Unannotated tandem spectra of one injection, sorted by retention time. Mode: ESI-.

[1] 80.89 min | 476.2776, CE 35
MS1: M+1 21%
mz = 279.243,280.284
I = 100,29

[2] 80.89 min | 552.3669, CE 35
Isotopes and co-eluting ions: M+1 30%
mz = 492.465,502.337,516.165
I = 100,4,4

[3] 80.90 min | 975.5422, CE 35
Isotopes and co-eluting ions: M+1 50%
mz = 279.226,476.330,477.371,478.322,500.426,580.126,801.437,915.646,941.586
I = 16,100,87,29,7,6,13,7,8

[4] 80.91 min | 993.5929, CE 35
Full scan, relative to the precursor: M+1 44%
mz = 279.221,476.359,477.161,478.229,969.820,978.431
I = 10,100,5,6,12,5

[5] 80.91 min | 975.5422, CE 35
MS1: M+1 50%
mz = 279.346,476.326,477.410,915.180
I = 21,100,45,6

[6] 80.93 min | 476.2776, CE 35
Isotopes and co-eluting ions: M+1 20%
mz = 279.295,280.269
I = 100,45

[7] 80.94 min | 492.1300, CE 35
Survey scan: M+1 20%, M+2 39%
mz = 224.166,403.473,454.232,455.243,456.265
I = 11,6,40,18,100

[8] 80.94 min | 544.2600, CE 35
mz = 476.365,492.459
I = 100,6

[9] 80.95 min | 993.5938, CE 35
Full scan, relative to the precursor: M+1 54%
mz = 279.332,476.283,477.224,776.198,957.680,974.900
I = 13,100,15,4,11,6

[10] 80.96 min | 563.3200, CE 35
mz = 502.376,503.346
I = 100,88

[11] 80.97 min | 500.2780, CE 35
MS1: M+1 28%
mz = 303.347
I = 100

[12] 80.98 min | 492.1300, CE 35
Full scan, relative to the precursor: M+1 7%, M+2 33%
mz = 224.111,403.386,454.184,455.309,456.220
I = 8,8,46,33,100

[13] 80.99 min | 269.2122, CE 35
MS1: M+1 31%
mz = 96.918,181.206,195.235,207.170,209.149,223.236,225.179,228.159,251.253
I = 5,11,6,23,38,48,25,5,100

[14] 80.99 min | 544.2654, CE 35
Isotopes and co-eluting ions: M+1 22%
mz = 476.328,492.466,493.661,498.453
I = 100,10,5,4

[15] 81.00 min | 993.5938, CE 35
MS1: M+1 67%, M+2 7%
mz = 476.295,674.251,687.507,716.577,908.456
I = 100,5,4,13,7

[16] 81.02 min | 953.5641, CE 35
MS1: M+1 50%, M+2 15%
mz = 388.087,476.427,525.673,559.337,560.648,617.544,711.646,780.093,830.443,869.254,906.961,934.839,935.590
I = 18,100,38,6,5,15,23,22,14,23,7,5,6

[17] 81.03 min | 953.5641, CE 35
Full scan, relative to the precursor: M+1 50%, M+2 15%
mz = 473.088,476.482,477.326,483.203,492.843,614.987,640.699,647.420,785.171,825.183,902.590,908.125,918.278,936.563
I = 28,51,24,19,19,27,10,35,36,9,36,17,42,100

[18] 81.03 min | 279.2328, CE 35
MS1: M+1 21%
mz = 243.797,251.278,261.234,261.990,263.084
I = 26,5,100,6,5

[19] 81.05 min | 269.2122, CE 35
mz = 94.875,181.134,195.152,207.158,209.152,211.244,223.276,225.252,233.074,251.248
I = 6,11,10,16,56,4,43,32,7,100

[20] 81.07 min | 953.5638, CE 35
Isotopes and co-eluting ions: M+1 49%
mz = 279.285,476.354,667.448,669.122,831.317,855.824,866.768,868.987,878.071,888.739,909.533,916.655,935.293
I = 37,52,74,34,60,20,48,78,91,25,100,56,40

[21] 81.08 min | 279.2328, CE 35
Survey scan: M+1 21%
mz = 235.807,237.211,243.825,259.213,261.314,261.971,265.102
I = 8,5,52,7,100,8,4

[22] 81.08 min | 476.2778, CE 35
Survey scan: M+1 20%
mz = 253.270,279.260,280.256,281.278
I = 7,37,100,45

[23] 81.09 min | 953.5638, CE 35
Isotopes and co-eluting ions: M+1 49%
mz = 421.479,540.327,621.469,632.689,643.065,653.494,710.885,870.918,896.302,910.849,936.659
I = 74,54,37,82,100,52,26,34,32,31,43

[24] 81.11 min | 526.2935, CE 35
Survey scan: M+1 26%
mz = 285.268,329.388,466.386
I = 11,100,11

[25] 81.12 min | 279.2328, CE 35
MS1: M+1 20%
mz = 128.928,166.935,179.221,219.176,236.950,243.878,251.136,261.263,261.962,263.126
I = 5,6,6,5,12,100,10,91,12,5

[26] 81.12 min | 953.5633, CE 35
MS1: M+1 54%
mz = 476.440,655.371,862.647,891.549,907.150,915.468,921.730
I = 100,20,49,43,57,31,12

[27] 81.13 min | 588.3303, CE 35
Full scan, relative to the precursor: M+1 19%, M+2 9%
mz = 528.283
I = 100

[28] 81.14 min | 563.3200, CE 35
mz = 502.353,503.331
I = 100,89

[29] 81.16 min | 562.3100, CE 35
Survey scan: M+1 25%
mz = 502.399
I = 100

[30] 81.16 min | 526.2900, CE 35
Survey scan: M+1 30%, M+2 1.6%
mz = 285.289,329.267,466.510
I = 11,100,5

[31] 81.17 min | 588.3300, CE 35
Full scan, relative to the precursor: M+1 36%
mz = 528.289
I = 100

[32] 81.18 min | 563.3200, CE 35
mz = 502.349,503.391
I = 100,70

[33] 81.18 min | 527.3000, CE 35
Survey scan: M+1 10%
mz = 285.325,286.327,329.322,330.402
I = 11,11,100,82

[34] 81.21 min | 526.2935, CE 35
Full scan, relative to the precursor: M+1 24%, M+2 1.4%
mz = 285.297,329.313
I = 12,100

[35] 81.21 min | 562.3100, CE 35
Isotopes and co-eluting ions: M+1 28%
mz = 502.344
I = 100

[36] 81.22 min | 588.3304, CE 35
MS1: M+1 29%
mz = 528.273
I = 100

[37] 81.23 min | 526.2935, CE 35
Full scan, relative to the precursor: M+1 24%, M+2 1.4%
mz = 285.327,286.332,329.281,330.357
I = 10,5,100,43

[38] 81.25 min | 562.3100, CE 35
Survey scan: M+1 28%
mz = 502.321
I = 100

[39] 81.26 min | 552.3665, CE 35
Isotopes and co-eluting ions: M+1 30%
mz = 492.418,502.320
I = 100,9

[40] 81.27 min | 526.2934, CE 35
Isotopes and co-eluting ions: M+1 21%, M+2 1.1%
mz = 285.319,329.307,330.335
I = 10,100,46

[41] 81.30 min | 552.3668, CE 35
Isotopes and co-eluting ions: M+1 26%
mz = 492.423,502.389
I = 100,8

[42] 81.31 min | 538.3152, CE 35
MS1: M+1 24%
mz = 478.297,500.163,502.230
I = 100,6,9

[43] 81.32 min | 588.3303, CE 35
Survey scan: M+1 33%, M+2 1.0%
mz = 528.290,529.319
I = 100,66

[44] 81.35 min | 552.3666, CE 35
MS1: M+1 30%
mz = 492.446,502.483
I = 100,5

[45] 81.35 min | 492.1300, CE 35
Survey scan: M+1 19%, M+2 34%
mz = 403.498,454.220,455.250,456.221
I = 4,49,22,100

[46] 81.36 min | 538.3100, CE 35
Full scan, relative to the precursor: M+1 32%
mz = 478.308,502.154
I = 100,10

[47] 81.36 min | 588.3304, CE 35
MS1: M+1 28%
mz = 528.316,529.375
I = 100,62

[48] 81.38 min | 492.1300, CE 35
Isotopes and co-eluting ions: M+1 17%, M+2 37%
mz = 454.224,455.249,456.210
I = 45,28,100

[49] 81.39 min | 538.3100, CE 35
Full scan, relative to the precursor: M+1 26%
mz = 478.354,500.127,502.097
I = 100,6,9

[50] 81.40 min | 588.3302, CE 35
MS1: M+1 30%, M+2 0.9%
mz = 528.281,529.401
I = 100,49

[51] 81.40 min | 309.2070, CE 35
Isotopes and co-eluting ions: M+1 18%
mz = 265.221,273.161,291.346,294.159
I = 14,4,100,4

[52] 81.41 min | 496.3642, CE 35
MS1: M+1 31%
mz = 326.372,417.449,450.414,452.327,458.331,459.118,460.155,461.217,467.229,478.259,479.172,482.347
I = 5,8,7,8,100,14,25,5,16,10,11,7

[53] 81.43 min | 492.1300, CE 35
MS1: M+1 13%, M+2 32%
mz = 224.027,403.417,454.214,455.306,456.246
I = 6,4,51,27,100

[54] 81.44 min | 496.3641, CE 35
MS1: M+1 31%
mz = 307.351,410.265,452.312,458.161,459.359,460.222,469.407,478.789,479.681
I = 24,6,11,100,18,36,12,10,7

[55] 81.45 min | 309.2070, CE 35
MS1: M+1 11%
mz = 247.201,265.270,291.229
I = 100,5,48

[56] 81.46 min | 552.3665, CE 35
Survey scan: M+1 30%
mz = 492.524,493.429,515.152
I = 75,100,4

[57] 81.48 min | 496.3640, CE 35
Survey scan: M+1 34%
mz = 214.142,242.759,269.148,307.230,450.188,458.231,459.211,460.226,461.180,473.670,478.104,479.442,481.391,482.418
I = 5,4,8,29,5,100,9,30,6,5,5,15,6,8

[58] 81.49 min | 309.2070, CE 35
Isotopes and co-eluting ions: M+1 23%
mz = 247.279,265.297,291.264
I = 100,5,39

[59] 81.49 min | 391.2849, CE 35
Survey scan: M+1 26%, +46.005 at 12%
mz = 327.388,329.331,343.347,345.350,347.384,355.378
I = 29,33,7,100,54,37

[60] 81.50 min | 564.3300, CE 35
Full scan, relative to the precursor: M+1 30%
mz = 468.187,503.538,504.375
I = 5,16,100

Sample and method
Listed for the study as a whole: food metagenome, blank sample
Acquired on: LTQ-FT (Thermo Fisher Scientific)
Run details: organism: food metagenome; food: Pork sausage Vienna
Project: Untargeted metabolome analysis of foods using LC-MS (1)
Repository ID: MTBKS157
